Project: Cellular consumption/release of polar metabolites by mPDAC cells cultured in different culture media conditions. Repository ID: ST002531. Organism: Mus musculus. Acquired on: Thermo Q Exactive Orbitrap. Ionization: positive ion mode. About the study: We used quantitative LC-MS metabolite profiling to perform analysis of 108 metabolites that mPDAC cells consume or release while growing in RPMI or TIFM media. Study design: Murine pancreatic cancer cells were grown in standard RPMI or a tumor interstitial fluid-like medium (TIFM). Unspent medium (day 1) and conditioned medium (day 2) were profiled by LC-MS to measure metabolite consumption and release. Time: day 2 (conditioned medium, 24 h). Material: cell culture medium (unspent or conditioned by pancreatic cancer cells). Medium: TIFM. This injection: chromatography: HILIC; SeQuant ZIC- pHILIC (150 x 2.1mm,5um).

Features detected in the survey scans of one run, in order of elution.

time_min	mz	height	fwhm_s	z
11.65	188.958	3.8e4	71	-
11.67	257.107	5.1e4	13	-
11.69	140.156	2.5e5	21	-
11.71	262.908	1.3e5	29	-
11.71	300.893	8.6e4	19	-
11.71	183.171	7.5e4	16	-
11.71	673.800	5.0e4	27	-
11.71	175.145	4.5e4	21	-
11.71	255.131	3.9e4	11	-
11.73	506.100	6.8e4	19	-
11.75	484.118	3.8e5	21	1
11.75	142.949	2.4e5	69	-
11.75	183.975	9.9e4	36	-
11.75	599.141	6.5e4	11	-
11.75	114.062	4.7e4	23	-
11.75	216.124	4.5e4	107	-
11.77	404.866	5.2e4	16	-
11.77	380.895	4.9e4	19	-
11.79	131.054	4.8e4	44	-
11.79	424.047	4.3e4	8	-
11.81	291.131	8.8e4	12	-
11.81	331.155	6.0e4	13	-
11.81	104.067	5.2e4	15	-
11.81	398.070	4.7e4	10	-
11.83	156.103	4.0e4	17	-
11.85	301.164	2.6e5	12	-
11.85	349.213	5.4e4	30	-
11.85	638.053	4.2e4	22	-
11.87	161.097	8.1e4	50	-
11.89	608.239	1.1e5	15	-
11.89	115.064	7.1e4	63	-
11.89	318.126	5.5e4	33	-
11.89	114.071	5.0e4	35	-
11.89	239.150	4.6e4	6	-
11.91	199.033	1.5e5	12	-
11.91	315.159	8.6e4	12	-
11.91	212.088	7.8e4	18	-
11.91	106.075	4.1e4	68	-
11.91	196.081	4.0e4	18	-
11.93	177.051	1.6e5	12	-
11.93	127.039	1.3e5	11	-
11.93	207.006	1.1e5	13	-
11.93	298.053	1.0e5	12	-
11.93	402.979	8.9e4	17	-
11.93	471.061	8.3e4	17	-
11.93	709.108	7.0e4	10	-
11.93	424.011	4.7e4	7	-
11.93	339.015	4.4e4	13	-
11.93	638.184	3.8e4	5	-
11.93	257.223	3.8e4	35	-
11.95	283.020	8.5e5	15	1
11.95	449.078	6.1e5	15	1
11.95	261.038	4.5e5	12	-
11.95	225.017	2.8e5	13	-
11.95	243.027	2.0e5	13	-
11.95	687.125	9.6e4	10	-
11.95	543.051	7.6e4	10	-
11.95	521.069	6.6e4	10	-
11.95	284.054	6.3e4	12	-
11.95	244.119	5.8e4	130	-
11.95	122.027	5.0e4	23	-
11.95	136.097	4.9e4	54	-
11.97	262.051	6.4e4	35	-
11.97	266.043	5.0e4	11	-
11.97	212.082	4.3e4	12	-
11.97	204.028	3.9e4	12	-
11.99	211.178	3.1e5	18	-
11.99	187.001	5.2e4	15	-
11.99	339.056	4.9e4	22	-
12.01	388.159	9.0e4	12	-
12.01	114.063	4.7e4	42	-
12.03	287.137	1.9e5	12	-
12.03	305.002	1.3e5	17	-
12.03	360.997	1.0e5	15	-
12.03	159.512	5.3e4	39	-
12.05	216.688	2.1e5	21	-
12.05	300.180	2.1e5	13	-
12.05	370.075	1.1e5	12	-
12.05	228.129	8.9e4	35	-
12.05	157.074	4.0e4	55	-
12.05	424.961	3.7e4	13	-
12.07	157.081	2.0e5	63	-
12.07	136.049	6.9e4	49	-
12.13	159.514	4.8e4	19	-
12.15	476.190	1.7e5	23	-
12.15	265.199	4.0e4	29	-
12.15	340.885	4.0e4	23	-
12.15	140.038	3.8e4	30	-
12.17	105.043	8.5e5	59	-
12.17	315.199	2.5e5	13	-
12.19	162.097	8.0e5	63	-
12.19	251.097	7.3e4	28	-
12.19	276.156	7.1e4	13	-
12.19	424.019	4.2e4	9	-
12.21	79.990	5.1e4	52	-
12.21	322.911	4.6e4	27	-
12.23	164.931	1.6e5	28	-
12.23	400.889	6.1e4	38	-
12.23	261.953	5.5e4	34	-
12.23	360.325	5.0e4	40	-
12.23	106.046	4.4e4	28	-
12.23	477.193	4.0e4	32	-
12.25	300.133	2.3e5	16	-
12.25	220.926	9.4e4	51	-
12.25	171.138	4.9e4	11	-
12.25	380.895	4.3e4	36	-
12.27	290.099	5.1e4	16	-
12.27	262.140	5.1e4	10	-
12.29	104.067	5.7e4	6	-
12.29	402.877	5.2e4	28	-
12.29	157.109	4.3e4	29	-
12.31	318.143	7.5e4	17	-
12.31	316.189	7.4e4	39	-
12.31	144.928	4.2e4	34	-
12.33	105.074	3.1e5	75	-
12.35	165.132	6.1e4	23	-
12.35	277.096	4.4e4	32	-
12.37	157.170	4.7e5	69	-
12.40	159.513	4.8e4	15	-
12.42	180.087	8.1e4	53	-
12.42	275.105	4.5e4	12	-
12.42	212.082	3.9e4	35	-
12.44	164.129	7.8e5	24	-
12.44	307.084	7.5e5	11	2
12.44	635.143	3.8e5	15	1
12.44	287.137	3.4e5	12	-
12.44	317.118	1.8e5	11	-
12.44	372.191	1.6e5	12	-
12.44	632.224	1.4e5	13	-
12.44	655.210	1.1e5	13	-
12.44	236.074	4.9e4	12	-
12.44	484.118	4.9e4	15	-
12.44	679.105	4.4e4	13	-
12.46	234.078	8.2e5	15	-
12.46	377.147	5.6e5	13	-
12.46	315.159	1.1e5	13	-
12.46	657.126	8.5e4	16	-
12.46	250.052	7.7e4	12	-
12.46	308.082	6.7e4	8	-
12.46	376.143	5.6e4	13	-
12.48	308.092	1.4e5	32	-
12.48	137.083	5.9e4	61	-
12.48	147.081	4.9e4	62	-
12.50	249.156	1.1e5	16	-
12.50	158.174	5.2e4	33	-
12.50	269.127	4.4e4	15	-
12.52	128.954	2.7e5	39	-
12.52	86.060	1.9e5	89	-
12.52	212.129	7.5e4	103	-
12.52	405.201	4.8e4	41	-
12.52	335.159	4.2e4	32	-
12.54	272.118	1.6e5	13	-
12.54	302.148	8.3e4	44	-
12.56	181.140	4.2e4	45	-
12.58	261.122	4.5e5	42	1
12.58	168.947	3.9e4	38	-
12.66	136.043	1.0e5	74	-
12.66	262.051	3.7e4	13	-
12.68	164.921	1.4e5	11	-
12.72	142.939	2.1e5	14	-
12.72	183.966	1.5e5	14	-
12.72	262.889	1.3e5	11	-
12.72	257.933	8.3e4	12	-
12.74	137.984	7.1e4	7	-
12.74	252.978	6.8e4	12	-
12.76	193.035	1.3e5	10	-
12.76	216.082	4.8e4	11	-
12.76	211.170	3.8e4	47	-
12.78	297.058	5.2e5	17	1
12.78	212.085	1.2e5	24	-
12.78	129.019	7.4e4	10	-
12.78	398.957	5.8e4	7	-
12.78	197.187	3.9e4	12	-
12.80	198.191	4.7e5	20	-
12.80	334.966	1.3e5	10	-
12.80	429.014	7.0e4	10	-
12.80	353.998	5.9e4	11	-
12.80	212.109	5.2e4	12	-
12.80	262.064	4.6e4	10	-
12.80	356.948	4.5e4	14	-
12.82	221.037	3.4e5	11	-
12.82	230.991	3.0e5	12	-
12.82	189.160	2.3e5	22	-
12.82	407.044	1.3e5	8	-
12.82	212.106	1.2e5	63	-
12.82	264.160	5.7e4	43	-
12.82	275.104	4.6e4	12	-
12.84	234.078	8.7e5	11	1
12.84	236.056	1.2e5	7	-
12.84	407.032	9.4e4	12	-
12.84	104.075	6.0e4	13	-
12.84	429.026	5.7e4	11	-
12.84	268.105	5.0e4	79	-
12.84	196.081	4.8e4	38	-
12.86	174.149	8.0e4	120	-
12.86	342.203	7.8e4	13	-
12.86	326.197	6.3e4	30	-
12.86	156.139	6.3e4	44	-
12.86	253.047	4.7e4	10	-
12.86	250.052	4.4e4	13	-
12.86	216.067	4.3e4	8	-
12.86	319.039	4.3e4	17	-
12.88	135.102	1.9e5	5	-
12.88	299.055	8.2e4	18	-
12.88	451.008	6.0e4	10	-
12.88	142.087	5.8e4	92	-
12.88	173.129	4.7e4	11	-
12.88	420.939	4.6e4	12	-
12.90	83.061	8.2e5	13	-
12.90	236.999	5.5e5	17	-
12.90	133.091	4.2e5	18	-
12.90	133.090	1.7e5	17	-
12.90	130.108	1.2e5	42	-
12.90	278.025	7.4e4	21	-
12.90	865.299	5.3e4	10	-
12.90	171.138	5.2e4	29	-
12.90	154.087	4.9e4	14	-
12.90	141.079	4.8e4	25	-
12.90	251.176	4.2e4	8	-
12.90	168.070	4.1e4	23	-
12.90	172.110	3.9e4	12	-
12.92	258.981	9.7e4	14	-
12.92	419.317	5.8e4	25	-
12.92	180.102	5.6e4	80	-
12.92	136.062	5.1e4	12	-
12.92	250.889	4.5e4	21	-
12.92	141.066	4.2e4	70	-
12.92	254.176	4.0e4	6	-
12.94	133.081	3.4e5	12	-
12.94	133.112	3.4e5	11	-
12.94	116.090	2.2e5	24	-
12.94	133.086	1.6e5	28	-
12.94	159.515	1.2e5	18	-
12.94	300.203	8.1e4	18	-
12.94	278.013	7.9e4	17	-
12.94	424.002	7.7e4	17	-
12.94	116.075	6.5e4	8	-
12.94	482.406	5.6e4	29	-
12.94	218.212	5.3e4	34	-
12.94	154.123	5.0e4	60	-
12.94	149.060	4.9e4	7	-
12.94	92.482	4.7e4	10	-
12.94	245.196	4.3e4	5	-
12.94	138.067	4.2e4	25	-
12.94	184.731	4.1e4	24	-
12.94	347.106	4.1e4	12	-
12.94	203.103	4.0e4	18	-
12.96	135.587	1.4e5	11	-
12.96	180.045	8.3e4	163	-
12.96	553.809	8.1e4	7	-
12.96	149.024	7.8e4	40	-
12.96	168.124	7.0e4	40	-
12.96	188.445	6.9e4	25	-
12.96	341.048	6.5e4	20	-
12.96	438.380	6.3e4	19	-
12.96	245.150	5.0e4	36	-
12.96	71.069	4.5e4	18	-
12.96	138.099	4.5e4	20	-
12.96	144.157	4.1e4	25	-
12.96	347.095	4.1e4	10	-
12.96	232.649	3.8e4	24	-
12.96	156.102	3.8e4	66	-
12.96	506.437	3.8e4	10	-
12.96	344.229	3.7e4	17	-
12.98	210.090	5.0e5	16	-
12.98	74.079	1.7e5	8	-
12.98	384.323	1.1e5	19	-
12.98	332.186	9.7e4	128	-
12.98	120.084	8.8e4	16	-
12.98	177.087	7.2e4	22	-
12.98	238.200	6.8e4	25	-
12.98	228.233	6.4e4	47	-
12.98	142.123	6.3e4	35	-
12.98	469.812	5.3e4	20	-
12.98	369.076	5.1e4	13	-
12.98	168.776	5.0e4	25	-
12.98	388.343	4.9e4	12	-
12.98	256.782	4.6e4	24	-
12.98	586.859	4.5e4	13	-
12.98	197.556	4.4e4	22	-
12.98	168.077	4.4e4	72	-
12.98	216.328	4.1e4	30	-
12.98	198.124	4.1e4	14	-
12.98	301.950	4.1e4	24	-
12.98	106.000	4.0e4	14	-
12.98	205.905	4.0e4	17	-
12.98	162.562	4.0e4	25	-
12.98	85.224	3.9e4	17	-
12.98	237.908	3.8e4	14	-
13.00	135.085	7.1e5	14	-
13.00	134.095	6.5e5	23	-
13.00	155.079	2.7e5	13	-
13.00	344.186	1.9e5	14	-
13.00	638.067	1.0e5	23	-
13.00	331.134	7.7e4	12	-
13.00	224.129	7.3e4	109	-
13.00	275.039	7.2e4	19	-
13.00	190.050	6.7e4	42	-
13.00	159.113	6.7e4	14	-
13.00	391.071	5.5e4	13	-
13.00	294.445	5.5e4	13	-
13.00	199.108	5.4e4	49	-
13.00	183.113	5.3e4	36	-
13.00	159.456	4.9e4	12	-
13.00	125.108	4.7e4	17	-
13.00	92.482	4.7e4	31	-
13.00	175.054	4.7e4	22	-
13.00	128.709	4.1e4	22	-
13.00	109.809	3.8e4	22	-
13.00	155.739	3.8e4	8	-
13.00	174.186	3.7e4	21	-
13.00	622.139	3.7e4	8	-
13.02	70.065	8.3e5	12	-
13.02	133.103	7.4e5	22	-
13.02	133.093	7.3e5	20	-
13.02	177.062	4.2e5	14	-
13.02	265.188	2.6e5	10	-
13.02	278.212	7.5e4	19	-
13.02	240.171	7.2e4	47	-
13.02	160.181	7.0e4	19	-
13.02	753.790	6.9e4	19	-
13.02	309.152	6.6e4	7	-
13.02	139.051	6.5e4	63	-
13.02	350.415	5.8e4	18	-
13.02	155.118	5.5e4	18	-
13.02	159.458	5.1e4	29	-
13.02	213.124	4.5e4	74	-
13.02	103.956	4.4e4	45	-
13.02	271.382	4.2e4	7	-
13.02	217.119	4.1e4	43	-
13.02	119.082	3.9e4	18	-
13.02	146.713	3.7e4	23	-
13.04	137.111	7.0e5	20	-
13.04	139.112	1.9e5	20	-
13.04	138.109	1.5e5	18	-
13.04	217.054	1.4e5	17	-
13.04	140.119	1.1e5	24	-
13.04	270.205	1.1e5	8	-
13.04	133.108	1.0e5	28	-
13.04	213.095	8.7e4	29	-
13.04	97.076	6.0e4	17	-
13.04	387.311	5.9e4	14	-
13.04	275.278	5.5e4	42	-
13.04	283.166	5.4e4	17	-
13.04	192.272	4.5e4	26	-
13.04	186.149	4.4e4	86	-
13.04	236.129	4.0e4	25	-
13.04	384.585	4.0e4	15	-
13.04	119.328	4.0e4	19	-
13.04	165.625	3.9e4	25	-
13.04	224.281	3.8e4	8	-
13.04	312.403	3.8e4	13	-
13.04	211.765	3.8e4	12	-
13.06	120.104	6.4e5	17	-
13.06	133.113	4.2e5	7	-
13.06	74.079	1.7e5	13	-
13.06	133.118	1.4e5	10	-
13.06	133.138	9.6e4	19	-
13.06	138.130	8.6e4	18	-
13.06	213.160	8.3e4	92	-
13.06	133.075	7.7e4	22	-
13.06	553.836	7.0e4	8	-
13.06	424.006	6.9e4	20	-
13.06	173.118	6.5e4	54	-
13.06	184.109	6.1e4	29	-
13.06	662.503	6.1e4	17	-
13.06	166.087	5.8e4	13	-
13.06	92.071	5.6e4	40	-
13.06	416.216	5.0e4	16	-
13.06	256.176	4.7e4	11	-
13.06	129.076	4.0e4	13	-
13.06	149.338	3.8e4	24	-
13.08	161.097	1.1e5	66	-
13.08	159.574	6.2e4	17	-
13.08	455.001	5.8e4	14	-
13.08	246.207	5.4e4	26	-
13.08	174.128	4.9e4	17	-
13.08	118.075	4.9e4	17	-
13.08	271.361	4.3e4	16	-
13.10	159.517	1.1e5	23	-
13.10	160.097	9.9e4	206	-
13.10	182.078	9.9e4	12	-
13.10	220.134	9.8e4	97	-
13.10	228.124	7.9e4	49	-
13.10	297.218	6.7e4	23	-
13.10	292.015	6.1e4	11	-
13.10	388.255	4.8e4	20	-
13.10	222.149	4.1e4	26	-
13.10	136.062	4.1e4	74	-
13.10	138.067	3.8e4	11	-
13.12	211.075	1.5e5	19	-
13.12	200.165	1.0e5	161	-
13.12	133.088	1.0e5	18	-
13.12	133.057	7.7e4	18	-
13.12	200.129	7.0e4	52	-
13.12	183.078	5.4e4	29	-
13.12	226.108	4.2e4	16	-
13.12	638.336	3.9e4	7	-
13.14	586.860	4.7e4	18	-
13.14	173.093	4.7e4	12	-
